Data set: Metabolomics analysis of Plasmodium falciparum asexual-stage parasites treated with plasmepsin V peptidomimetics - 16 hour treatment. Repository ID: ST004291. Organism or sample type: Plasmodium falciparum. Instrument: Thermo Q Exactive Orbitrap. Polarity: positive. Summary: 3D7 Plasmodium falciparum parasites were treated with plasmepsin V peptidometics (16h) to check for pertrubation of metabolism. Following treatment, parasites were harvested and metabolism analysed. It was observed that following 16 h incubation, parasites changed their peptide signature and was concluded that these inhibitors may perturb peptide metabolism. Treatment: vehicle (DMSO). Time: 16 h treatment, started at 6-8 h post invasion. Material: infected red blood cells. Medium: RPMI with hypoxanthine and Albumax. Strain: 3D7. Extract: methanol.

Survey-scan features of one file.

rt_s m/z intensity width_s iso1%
527 957.783 1.0e5 65 -
527 833.782 5.8e4 9 -
527 1231.710 4.6e4 15 -
527 528.854 4.2e4 10 -
527 259.165 3.6e4 38 -
528 1010.765 1.4e5 56 -
528 128.943 6.3e4 9 -
529 475.873 5.2e4 19 -
530 615.180 3.7e4 13 -
531 329.005 5.2e4 11 -
531 132.065 3.8e4 9 -
532 1011.267 4.4e4 30 -
532 212.033 1.1e5 76 -
532 239.089 6.6e4 6 -
532 250.188 6.5e4 18 -
532 717.829 6.4e4 11 -
532 205.086 3.8e4 7 -
533 251.164 6.6e4 7 -
533 669.435 6.3e4 10 86
533 128.963 5.1e4 20 -
533 381.903 3.7e4 11 -
533 675.336 3.5e4 5 -
534 190.107 6.8e4 21 -
534 227.138 4.6e4 7 -
534 969.777 4.2e4 10 -
534 231.123 4.0e4 8 -
534 1108.739 3.9e4 8 -
536 159.149 4.9e4 10 -
536 1053.758 4.0e4 26 -
537 361.138 2.0e5 13 28
537 895.782 1.0e5 20 -
537 227.213 4.0e4 27 -
538 466.843 5.7e4 5 -
538 917.765 5.0e4 10 -
538 163.133 3.9e4 16 -
539 100.112 1.0e5 44 -
539 1041.764 7.3e4 8 -
539 383.121 5.6e4 11 -
539 581.837 4.8e4 7 -
540 186.123 9.1e4 55 -
540 236.073 7.8e4 7 -
540 885.793 5.9e4 15 -
540 239.127 5.3e4 9 -
541 1021.757 9.5e4 12 -
541 537.873 8.0e4 21 -
541 393.863 7.5e4 23 -
541 698.791 7.5e4 9 -
541 1083.755 5.4e4 15 -
541 340.315 4.6e4 13 -
541 230.247 4.4e4 7 -
541 342.265 4.3e4 17 -
541 633.347 3.5e4 11 -
542 811.801 9.0e4 16 -
542 759.320 5.0e4 16 -
542 142.086 3.3e4 20 -
543 340.189 6.1e4 13 -
543 137.065 5.8e4 8 -
543 128.972 4.7e4 19 -
543 695.849 4.1e4 4 -
544 216.052 6.8e4 10 -
544 1147.728 5.2e4 11 -
544 296.051 4.9e4 17 -
544 1095.746 4.5e4 9 -
545 274.121 1.1e5 12 -
545 277.022 4.6e4 7 -
545 169.060 3.7e4 13 -
546 462.348 1.2e5 28 -
546 252.133 5.4e4 17 -
547 255.040 6.8e4 10 -
547 156.077 4.1e4 8 -
547 387.247 3.6e4 24 -
547 250.160 3.5e4 16 -
548 1262.708 5.1e4 4 -
548 691.916 5.1e4 12 -
549 937.774 1.0e5 29 -
549 199.169 5.9e4 14 -
550 128.963 5.5e4 9 -
550 1273.698 4.0e4 8 -
550 340.190 7.1e4 10 -
550 1063.747 6.8e4 15 -
550 128.937 5.5e4 27 -
550 212.061 3.9e4 8 -
551 685.827 1.3e5 25 -
551 873.800 1.2e5 81 -
551 832.309 6.9e4 11 -
551 1242.700 6.7e4 20 -
551 686.325 4.1e4 3 -
551 160.097 4.1e4 9 -
551 114.055 3.9e4 10 -
552 1116.728 6.2e4 10 -
552 452.359 5.4e4 8 -
552 499.827 4.8e4 8 -
552 118.122 4.2e4 6 -
552 447.848 3.9e4 10 -
552 258.278 3.8e4 7 -
553 758.819 2.0e5 125 -
553 1094.746 1.0e5 67 -
553 475.872 4.4e4 14 -
553 528.854 4.1e4 27 -
553 174.022 3.4e4 11 -
554 256.059 1.2e5 52 -
554 166.975 8.0e4 19 -
554 340.225 8.0e4 75 -
554 1074.736 7.2e4 13 -
554 495.882 5.6e4 8 -
554 885.293 5.6e4 4 -
554 669.938 5.4e4 6 -
554 517.864 5.0e4 10 -
554 969.777 4.5e4 10 -
555 1032.750 5.4e4 40 -
555 874.302 3.7e4 8 -
556 412.796 4.5e4 5 -
556 374.236 3.7e4 36 -
557 210.133 1.9e5 18 -
557 747.829 1.4e5 124 -
557 221.059 1.2e5 34 -
557 222.112 6.2e4 14 -
557 1012.737 5.9e4 7 -
557 235.688 5.5e4 19 33
557 145.097 5.3e4 9 -
557 308.568 5.2e4 6 -
557 317.172 5.0e4 12 -
558 674.836 1.7e5 125 -
558 1178.728 7.3e4 11 -
558 243.040 5.5e4 9 -
558 790.319 4.5e4 10 -
559 373.232 2.0e5 59 -
559 559.855 6.5e4 11 -
559 275.913 4.7e4 4 -
560 780.799 5.0e4 30 -
561 327.007 6.2e4 7 -
561 302.565 4.1e4 9 -
561 175.119 3.6e4 29 -
561 969.278 3.3e4 7 -
562 1273.704 4.1e4 8 -
562 160.097 4.0e4 8 -
562 257.150 3.7e4 36 -
563 1189.719 5.8e4 14 -
563 340.326 4.5e4 8 -
563 128.968 4.0e4 12 -
563 130.086 3.8e4 10 -
564 162.076 5.9e4 14 -
564 304.248 5.1e4 9 -
565 842.800 2.1e5 117 -
565 177.054 3.6e4 30 -
566 192.123 1.4e5 14 -
566 464.834 6.6e4 8 -
566 1114.755 5.9e4 6 -
566 227.199 5.3e4 7 -
566 294.206 4.2e4 11 -
567 128.957 7.3e4 8 -
567 188.091 5.2e4 5 -
567 526.372 4.6e4 10 -
568 158.117 9.5e4 16 -
568 948.763 6.1e4 13 -
569 614.809 6.0e4 8 -
569 462.850 5.7e4 17 -
569 246.133 4.1e4 8 -
569 791.791 4.1e4 5 -
569 1095.744 3.7e4 14 -
570 150.112 3.8e4 6 -
570 1041.764 7.8e4 4 -
570 240.122 7.2e4 18 -
570 188.032 5.5e4 8 -
570 308.568 4.5e4 15 -
571 464.334 9.0e4 17 -
571 200.128 7.3e4 21 -
571 348.773 4.3e4 25 -
571 257.150 4.2e4 6 -
571 207.124 4.0e4 7 -
571 213.123 3.5e4 12 -
572 615.181 5.8e4 15 -
572 837.676 4.4e4 11 -
573 1083.753 5.3e4 14 -
573 350.267 4.5e4 8 -
574 168.065 4.1e4 25 -
575 612.837 7.0e4 10 -
576 676.207 1.7e5 73 -
576 979.763 7.0e4 6 -
576 186.076 7.0e4 16 -
577 174.076 7.1e4 9 -
577 212.079 5.8e4 13 -
577 226.180 5.3e4 18 -
577 142.086 4.5e4 10 -
577 148.060 4.3e4 12 -
577 832.312 4.1e4 11 -
578 347.123 9.7e4 11 -
578 895.782 8.1e4 16 -
578 928.753 4.0e4 14 -
578 1147.729 3.9e4 9 -
579 656.167 7.8e4 5 -
579 780.801 5.0e4 10 -
579 164.037 5.0e4 9 -
580 284.222 5.6e4 16 -
580 360.255 5.2e4 6 -
581 677.209 7.5e4 19 -
581 196.105 4.2e4 10 -
582 421.978 4.0e4 13 -
582 228.098 3.5e4 9 -
583 349.766 1.6e5 39 -
583 172.116 4.3e4 13 -
584 316.014 7.4e4 7 -
584 148.039 5.6e4 7 -
585 210.050 8.5e4 19 -
585 278.097 5.7e4 8 -
585 682.517 5.4e4 20 -
586 250.042 1.5e5 13 -
586 643.838 9.5e4 14 -
586 121.084 7.6e4 5 -
586 149.059 5.6e4 4 -
586 173.081 5.6e4 5 -
587 225.131 1.3e5 16 -
587 171.149 1.1e5 135 -
587 937.773 1.0e5 6 -
587 245.186 8.0e4 23 -
587 435.854 6.1e4 10 -
587 1074.732 5.6e4 9 -
587 227.138 5.1e4 8 -
588 137.027 1.1e5 9 -
588 250.118 1.1e5 135 -
588 236.073 8.7e4 8 -
588 340.302 7.9e4 12 -
588 251.164 6.3e4 8 -
588 212.128 4.8e4 12 -
589 302.125 2.1e5 9 -
589 179.106 1.8e5 5 -
589 189.087 1.7e5 6 -
589 268.190 1.5e5 153 -
589 239.065 8.5e4 6 -
589 592.800 7.1e4 8 -
589 200.085 6.9e4 10 -
589 212.134 6.6e4 9 -
589 185.042 6.3e4 13 -
589 340.190 5.6e4 9 -
589 1041.762 5.2e4 17 -
589 200.121 8.3e4 9 -
589 895.783 6.8e4 8 -
589 326.280 6.2e4 14 -
589 204.114 5.8e4 17 -
589 99.091 5.7e4 8 -
589 202.144 5.6e4 8 -
590 300.204 7.0e4 8 -
590 302.564 6.1e4 11 -
590 927.284 6.0e4 16 -
591 239.151 7.1e4 9 -
591 137.089 6.9e4 6 -
591 679.449 4.0e4 26 -
591 999.771 3.5e4 9 -
592 162.022 2.2e5 14 -
592 100.112 1.1e5 50 -
592 160.025 9.5e4 15 -
592 990.755 8.0e4 18 -
593 166.050 2.5e5 62 -
593 181.009 1.6e5 10 -
593 154.072 1.5e5 11 -
593 273.084 1.2e5 8 -
593 202.992 1.0e5 8 -
593 200.128 9.5e4 19 -
594 119.035 1.4e5 14 -
595 100.112 1.2e5 12 -
595 137.086 6.4e4 7 -
595 158.154 3.9e4 22 -
595 200.054 3.6e4 7 -
595 110.035 3.6e4 6 -
596 397.126 1.4e5 12 -
596 375.144 7.3e4 9 -
597 137.063 1.4e5 7 -
597 186.087 1.1e5 9 -
597 239.198 4.9e4 9 -
597 207.043 3.3e4 9 -
598 88.075 6.7e4 9 -
598 669.436 5.9e4 9 -
598 679.570 3.9e4 9 -
599 384.140 6.7e4 10 -
599 268.140 3.7e4 13 -
600 199.217 7.6e4 9 -
600 270.096 3.8e4 16 -
602 667.913 8.2e4 18 -
602 930.849 6.3e4 6 -
604 331.755 1.2e5 19 -
604 239.153 8.4e4 9 -
604 751.894 8.3e4 8 -
604 835.875 5.2e4 15 -
604 85.028 3.9e4 21 -
605 239.085 2.5e5 7 -
605 618.181 1.7e5 52 -
605 177.127 1.6e5 47 -
605 279.158 1.5e5 163 -
605 209.165 1.1e5 19 -
605 161.096 1.0e5 10 -
605 804.877 3.9e4 7 -
606 195.122 1.1e5 26 -
606 470.922 7.3e4 9 -
606 239.059 1.7e5 15 -
606 130.966 7.2e4 9 -
606 557.000 3.4e4 7 -
607 235.117 1.1e5 4 -
608 343.306 8.6e4 12 -
608 846.868 5.3e4 6 -
608 193.142 3.8e4 8 -
608 451.007 3.7e4 12 -
608 212.059 3.5e4 9 -
609 195.995 1.3e5 14 -
609 245.186 8.0e4 8 -
609 215.094 7.9e4 7 -
609 656.167 7.6e4 18 -
609 212.128 6.2e4 14 -
610 614.180 1.3e5 57 -
610 104.070 1.1e5 22 -
610 212.176 3.5e4 6 -
611 745.217 2.0e5 11 -
611 279.977 3.9e4 8 -
612 195.102 2.3e5 165 -
612 190.082 1.4e5 7 -
612 259.092 8.5e4 5 -
612 618.998 7.5e4 6 -
612 709.902 5.3e4 25 -
613 381.121 1.1e5 6 -
613 174.014 9.5e4 14 -
613 300.204 8.5e4 12 -
614 746.219 1.4e5 10 -
614 204.045 4.3e4 7 -
615 239.146 2.2e5 22 -
615 221.092 1.4e5 11 -
616 247.092 2.6e5 9 -
616 114.091 4.4e4 5 -
617 216.058 2.4e5 15 -
617 100.112 1.3e5 13 -
617 250.118 9.7e4 13 -
617 276.195 4.4e4 8 -
618 204.103 3.1e5 14 -
618 204.097 1.5e5 7 -
618 192.138 1.5e5 161 -
619 622.438 2.4e5 9 -
619 292.096 1.4e5 14 -
619 88.075 1.1e5 7 -
620 100.112 1.7e5 4 -
620 747.271 9.9e4 6 -
621 85.028 3.0e5 13 -
621 760.422 1.2e5 4 -
621 451.007 1.1e5 8 -
621 464.334 9.6e4 6 -
621 188.128 7.0e4 7 -
621 343.189 6.4e4 8 -
622 88.075 1.9e5 7 -
622 208.063 1.7e5 8 -
622 535.016 1.6e5 5 -
623 239.153 2.8e5 7 -
623 684.380 1.6e5 6 -
623 264.086 1.2e5 10 -
624 239.207 2.2e5 10 -
624 236.072 1.6e5 6 -
624 261.143 9.7e4 9 -
625 324.064 7.3e4 8 -
626 302.114 2.6e5 11 -
626 263.095 1.5e5 10 -
627 452.190 1.9e5 6 -
627 710.272 1.9e5 10 -
628 451.196 2.9e5 16 -
628 629.224 2.2e5 11 -
628 194.084 1.7e5 6 -
629 622.347 2.4e5 6 -
629 277.062 2.3e5 7 -
629 411.015 1.9e5 21 -
629 340.237 1.2e5 10 -
630 976.384 2.5e5 6 -
631 781.247 3.0e5 6 -
631 152.037 2.9e5 11 -
631 760.531 2.5e5 9 -
631 285.166 2.2e5 5 -
631 473.016 2.2e5 15 -
631 380.136 2.0e5 5 -
631 760.645 1.3e5 10 -
631 803.227 1.1e5 6 -
631 131.118 1.1e5 16 -
631 481.201 7.6e4 6 -
632 499.688 2.7e5 6 -
632 748.273 2.5e5 6 -
632 291.069 2.0e5 8 -
632 279.098 1.1e5 19 -
632 711.112 9.9e4 6 -
633 684.782 2.4e5 6 -
633 627.131 2.3e5 13 -
633 629.727 1.8e5 4 -
633 748.774 9.9e4 8 -
634 264.087 2.3e5 6 -
634 342.168 2.2e5 11 -
634 544.152 1.2e5 9 -
634 137.045 5.7e4 8 -
634 88.076 2.7e5 5 -
634 251.069 2.5e5 14 -
634 113.107 1.8e5 13 -
634 261.041 1.8e5 8 -
635 451.034 2.4e5 17 -
635 400.174 1.9e5 4 -
636 702.979 1.7e5 14 -
637 535.016 1.4e5 8 -
637 324.064 7.6e4 6 -
637 269.088 7.1e4 7 -
638 261.144 2.5e5 10 -
